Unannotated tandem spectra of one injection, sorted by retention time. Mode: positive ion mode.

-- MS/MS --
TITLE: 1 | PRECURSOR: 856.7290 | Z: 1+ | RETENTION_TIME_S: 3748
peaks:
184.0593 <10000>
234.9828 <949>
367.1960 <673>
475.5659 <1008>
489.0995 <1788>
496.2005 <2026>
498.2891 <1985>
620.4171 <982>
671.5404 <611>
673.5813 <2900>
692.6531 <974>
715.6826 <2395>
759.1895 <1123>
767.8696 <1423>
769.3942 <5913>
770.4028 <3064>
780.8046 <1090>
781.6603 <2527>
793.4971 <1279>
797.5830 <7023>
799.0024 <935>
811.0609 <486>
813.6382 <4769>
820.7698 <2035>
821.6704 <1384>
822.7854 <4802>
827.1527 <1685>
833.3478 <693>
837.6326 <1350>
838.8806 <3491>
839.9758 <877>
852.4332 <821>

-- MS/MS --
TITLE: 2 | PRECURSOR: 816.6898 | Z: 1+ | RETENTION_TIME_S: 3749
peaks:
184.0427 <10000>
518.4120 <846>
532.5885 <422>
561.7776 <440>
621.9413 <421>
630.8552 <671>
631.7019 <936>
654.7664 <2405>
675.5762 <2264>
693.9417 <717>
694.6057 <504>
718.8289 <1142>
736.3667 <1420>
745.8605 <467>
757.6675 <1072>
758.6373 <1679>
773.7853 <2779>
784.6176 <1036>
798.8066 <1601>
801.1100 <757>

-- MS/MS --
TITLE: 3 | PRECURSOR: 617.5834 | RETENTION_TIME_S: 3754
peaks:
279.3157 <595>
287.3138 <442>
293.2431 <615>
305.2421 <2414>
307.2614 <10000>
309.3248 <3542>
310.3722 <1046>
311.2738 <481>
327.3594 <1240>
333.3268 <3127>
334.3340 <504>
335.3813 <410>
351.3693 <1160>
581.5757 <949>
599.6084 <7841>
600.5133 <418>

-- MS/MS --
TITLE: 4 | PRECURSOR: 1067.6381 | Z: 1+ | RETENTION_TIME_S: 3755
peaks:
787.3293 <1472>
843.3883 <6987>
899.4512 <10000>
955.5139 <7842>
1011.5802 <1320>

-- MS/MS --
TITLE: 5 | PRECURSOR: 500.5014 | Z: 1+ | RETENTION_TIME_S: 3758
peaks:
204.2339 <6225>
303.3503 <9461>
317.3825 <10000>
355.3014 <3352>
378.0708 <9270>
483.3041 <8580>

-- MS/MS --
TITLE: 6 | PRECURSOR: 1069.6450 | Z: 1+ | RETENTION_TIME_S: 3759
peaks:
732.2688 <1334>
733.2711 <820>
787.3328 <743>
788.3333 <4065>
789.3351 <4597>
843.3986 <810>
844.3932 <5127>
845.3967 <10000>
900.4496 <1370>
901.4603 <2874>
957.5242 <1015>

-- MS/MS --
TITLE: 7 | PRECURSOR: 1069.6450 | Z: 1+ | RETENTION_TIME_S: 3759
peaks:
957.5513 <1385>
1012.6323 <1292>
1013.6292 <10000>

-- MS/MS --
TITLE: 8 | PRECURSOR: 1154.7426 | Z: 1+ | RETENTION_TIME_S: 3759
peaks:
504.4328 <541>
1040.7911 <563>
1095.7509 <1070>
1096.8208 <10000>
1137.1877 <573>

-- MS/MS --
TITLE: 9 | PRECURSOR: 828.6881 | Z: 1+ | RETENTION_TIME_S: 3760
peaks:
184.0728 <10000>

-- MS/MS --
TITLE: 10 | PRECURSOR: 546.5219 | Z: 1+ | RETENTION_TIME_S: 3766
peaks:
184.1069 <418>
198.1501 <424>
209.2216 <454>
263.3077 <795>
280.3000 <1300>
282.2831 <8691>
283.1951 <438>
284.1757 <521>
420.4664 <415>
461.4285 <479>
467.3449 <474>
511.5921 <1246>
528.4935 <10000>
529.5857 <6138>
546.5270 <8848>

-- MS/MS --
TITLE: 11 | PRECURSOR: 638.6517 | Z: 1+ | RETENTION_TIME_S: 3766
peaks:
255.1504 <568>
283.3066 <2270>
311.2680 <1760>
506.4493 <496>
564.3166 <462>
581.3531 <776>
582.3325 <7047>
593.6284 <10000>
594.6172 <1247>
603.7054 <528>
620.6074 <4106>
621.5225 <904>
629.6035 <534>

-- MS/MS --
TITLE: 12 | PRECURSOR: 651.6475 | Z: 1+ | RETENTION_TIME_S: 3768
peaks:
141.0876 <566>
145.0656 <502>
147.1334 <966>
155.0496 <437>
157.0454 <559>
167.1779 <705>
183.2007 <418>
184.1417 <457>
185.1284 <809>
195.1352 <773>
197.1346 <483>
199.1111 <580>
200.2337 <1288>
213.0728 <484>
216.1402 <482>
222.2226 <662>
227.1426 <603>
245.0204 <436>
265.0162 <507>
267.3135 <953>
341.3035 <4175>
342.3755 <2979>
366.7205 <458>
367.3822 <673>
370.3428 <405>
386.3123 <445>
396.4263 <763>
593.7167 <1075>
594.6967 <9766>
595.7316 <666>
607.7012 <545>
616.4548 <820>
622.6056 <685>
632.7230 <558>
634.6576 <10000>
635.4409 <1263>

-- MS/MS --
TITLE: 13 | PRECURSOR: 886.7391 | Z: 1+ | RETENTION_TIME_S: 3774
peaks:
153.0344 <451>
234.0924 <459>
236.8759 <424>
252.2669 <2026>
264.2676 <10000>
279.7674 <499>
281.8978 <470>
282.2779 <1092>
343.7018 <479>
351.7622 <437>
466.8294 <482>
515.0013 <450>
575.6229 <454>
618.6136 <1014>
630.6202 <3589>
632.6095 <609>
648.6301 <1372>
651.3075 <481>

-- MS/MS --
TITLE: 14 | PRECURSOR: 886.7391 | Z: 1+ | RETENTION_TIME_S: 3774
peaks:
648.6577 <1516>
810.7119 <10000>
828.7078 <1356>
850.7435 <1562>
851.7556 <493>
886.7351 <674>

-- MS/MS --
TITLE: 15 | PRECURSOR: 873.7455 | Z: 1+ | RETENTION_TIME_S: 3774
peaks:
184.0727 <10000>
185.0763 <2512>
186.0770 <1626>

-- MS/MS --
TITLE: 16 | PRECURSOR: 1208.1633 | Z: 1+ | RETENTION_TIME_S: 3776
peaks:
458.5591 <641>
476.4568 <1031>
477.3411 <594>
556.4708 <10000>
557.5270 <4353>
558.5934 <695>
559.8651 <711>
592.3709 <538>
599.7152 <700>
615.5532 <8599>
645.5149 <411>
685.5201 <422>
906.3693 <443>
1176.0127 <807>
1190.3669 <1097>

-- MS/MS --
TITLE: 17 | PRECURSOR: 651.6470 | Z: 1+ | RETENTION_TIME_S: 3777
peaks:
175.1236 <412>
225.1942 <620>
341.2446 <1006>
593.7455 <671>
606.6311 <609>
621.8758 <959>
631.6428 <505>
633.7014 <10000>

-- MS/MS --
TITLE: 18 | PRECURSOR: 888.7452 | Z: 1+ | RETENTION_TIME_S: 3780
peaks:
282.0750 <983>
439.3172 <1274>
445.1022 <1122>
465.4929 <2340>
478.3352 <1068>
520.3936 <1472>
522.4673 <1749>
530.4479 <2112>
533.3582 <1909>
603.6592 <1656>
604.6899 <1889>
613.8594 <861>
619.8246 <2396>
649.7010 <2220>
659.7781 <2556>
692.0479 <1526>
696.6869 <911>
708.5411 <2683>
739.9174 <1716>
798.7861 <742>
800.8398 <946>
801.7068 <2027>
825.9352 <1422>
827.1676 <2703>
828.4926 <2529>
830.4884 <6851>
844.6086 <1382>
851.2190 <2932>
851.8492 <6693>
852.6119 <2143>
858.9077 <2156>
861.4889 <1134>
870.8759 <10000>
871.9249 <2108>

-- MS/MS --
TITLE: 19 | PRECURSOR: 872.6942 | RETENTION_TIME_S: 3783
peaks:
184.0855 <5103>
185.0648 <1440>
186.1817 <506>
429.3900 <2848>
466.3539 <6174>
506.3727 <10000>
534.3636 <678>
565.5560 <589>
608.6055 <570>
687.7288 <443>
753.6152 <411>
784.6294 <572>
854.0439 <1637>
854.9146 <1418>

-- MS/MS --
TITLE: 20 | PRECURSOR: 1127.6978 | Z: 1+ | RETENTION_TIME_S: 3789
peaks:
377.3219 <1979>
389.2425 <1838>
473.0034 <2536>
477.2459 <9042>
492.1754 <2027>
500.4941 <2062>
504.5044 <2626>
513.2035 <3923>
516.4635 <5894>
525.2148 <2160>
545.5585 <3653>
571.4600 <2851>
598.6101 <2008>
629.5291 <2043>
664.0339 <4228>
743.7031 <2163>
761.6899 <2734>
843.8748 <3034>
844.8456 <2361>
848.6163 <2358>
869.8068 <1883>
893.7023 <2872>
921.4656 <3008>
950.2838 <2080>
1010.8633 <1961>
1039.8218 <3020>
1044.3173 <2532>
1045.5471 <2364>
1066.7958 <2021>
1067.8311 <5706>
1069.9540 <3990>
1074.9496 <2043>
1089.7495 <4094>
1109.5040 <10000>
1110.3455 <5174>
1111.4768 <2618>

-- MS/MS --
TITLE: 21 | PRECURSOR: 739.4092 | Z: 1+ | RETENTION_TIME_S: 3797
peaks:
339.9518 <2023>
347.3544 <2068>
365.3269 <10000>
721.8176 <2032>
722.5018 <4465>

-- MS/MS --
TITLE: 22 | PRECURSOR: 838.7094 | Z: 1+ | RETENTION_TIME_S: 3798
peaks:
95.0852 <1101>
96.8750 <479>
106.8588 <593>
137.0216 <558>
146.9811 <2676>
181.0065 <650>
184.0726 <8955>
184.1273 <551>
207.9974 <2734>
264.2693 <1066>
279.2889 <1185>
290.2831 <3987>
291.2868 <4314>
292.2884 <1077>
388.0196 <516>
447.0141 <584>
456.2109 <635>
508.5113 <547>
574.4553 <572>
616.4721 <529>
624.7402 <571>
653.5416 <779>
654.6125 <1486>
655.6185 <10000>
676.6737 <581>
773.5298 <937>
779.6135 <4219>

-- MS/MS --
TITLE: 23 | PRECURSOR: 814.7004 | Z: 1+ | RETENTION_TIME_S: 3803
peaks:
629.7189 <1210>
634.7288 <1136>
673.6394 <1636>
771.6456 <762>
796.7400 <10000>

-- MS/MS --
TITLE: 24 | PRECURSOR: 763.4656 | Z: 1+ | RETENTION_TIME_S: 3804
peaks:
183.9805 <2422>
321.9487 <1984>
389.4044 <3496>
407.3735 <10000>
745.2958 <503>
746.3756 <2908>

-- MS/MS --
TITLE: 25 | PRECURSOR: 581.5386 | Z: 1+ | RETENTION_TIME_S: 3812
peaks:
240.0561 <455>
267.2521 <870>
465.4738 <429>
469.0870 <772>
509.4435 <876>
525.3040 <10000>
526.2488 <2108>
545.6346 <717>
563.3051 <561>

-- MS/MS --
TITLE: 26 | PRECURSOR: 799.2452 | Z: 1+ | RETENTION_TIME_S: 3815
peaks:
264.2709 <2605>
265.2064 <4487>
266.2874 <3022>
267.3319 <641>
605.7932 <688>
615.6884 <2137>
616.6429 <6919>
617.6653 <5889>
618.6282 <10000>
619.7041 <1602>
620.7697 <1353>
634.7020 <1869>
635.7064 <2183>
636.7096 <4666>

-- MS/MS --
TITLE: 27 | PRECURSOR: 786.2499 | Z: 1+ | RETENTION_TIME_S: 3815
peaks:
184.0927 <10000>
293.2240 <843>
311.1916 <866>
361.3729 <991>
399.3446 <533>
437.4434 <1009>
517.5579 <1965>
519.4378 <1005>
522.6719 <2494>
533.5248 <1354>
565.9788 <2174>
645.7764 <2091>
686.2976 <953>
690.8644 <1190>
725.2539 <2139>
740.6486 <945>
743.7871 <2773>
750.8075 <1040>
758.8547 <2013>
767.8616 <3950>

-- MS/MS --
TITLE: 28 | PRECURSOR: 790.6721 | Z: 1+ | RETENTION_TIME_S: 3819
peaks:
305.2464 <2257>
433.4215 <4194>
479.5443 <2248>
631.9329 <4408>
649.7512 <10000>
692.4178 <2312>
704.7662 <3046>
718.2711 <4552>
761.1273 <6805>
772.8032 <3581>

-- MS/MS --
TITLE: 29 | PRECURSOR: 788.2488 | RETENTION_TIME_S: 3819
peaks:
184.1289 <10000>
503.3331 <5470>
522.1174 <3603>
732.5450 <2585>
738.6136 <1419>
769.7097 <4784>
771.1202 <3136>

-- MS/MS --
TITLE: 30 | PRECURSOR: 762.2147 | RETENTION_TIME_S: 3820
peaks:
183.9866 <10000>
185.0136 <1267>
281.0374 <4053>
282.0251 <3096>
283.0225 <5713>
284.0896 <2091>
285.0514 <1393>
340.9822 <941>
342.0435 <567>
342.9778 <1222>
344.0894 <615>
344.9686 <435>
355.0825 <550>
357.0759 <737>
358.0802 <502>
359.0397 <558>
417.1162 <465>
429.1622 <941>
430.1519 <1519>
431.1250 <3394>
432.0886 <2417>
433.1200 <1743>
503.1325 <1075>
504.1654 <1796>
505.1423 <6001>
506.1525 <4348>
507.0992 <6719>
620.5901 <1672>
689.5436 <651>
744.4272 <567>
745.2900 <860>

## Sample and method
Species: Mus musculus
Acquired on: LTQ Orbitrap Velos
Run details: method: LC-MS/MS lipidomics, positive mode, C18 150 mm; strain: C57BL/6J; treatment: wild-type West Nile virus; time: 6 days; material: brain cortex; extract: MPLEx chloroform/methanol, lipid phase
Title: Mouse cortex lipidome response to West Nile Virus
Tags: omics, lipidomics, WNV
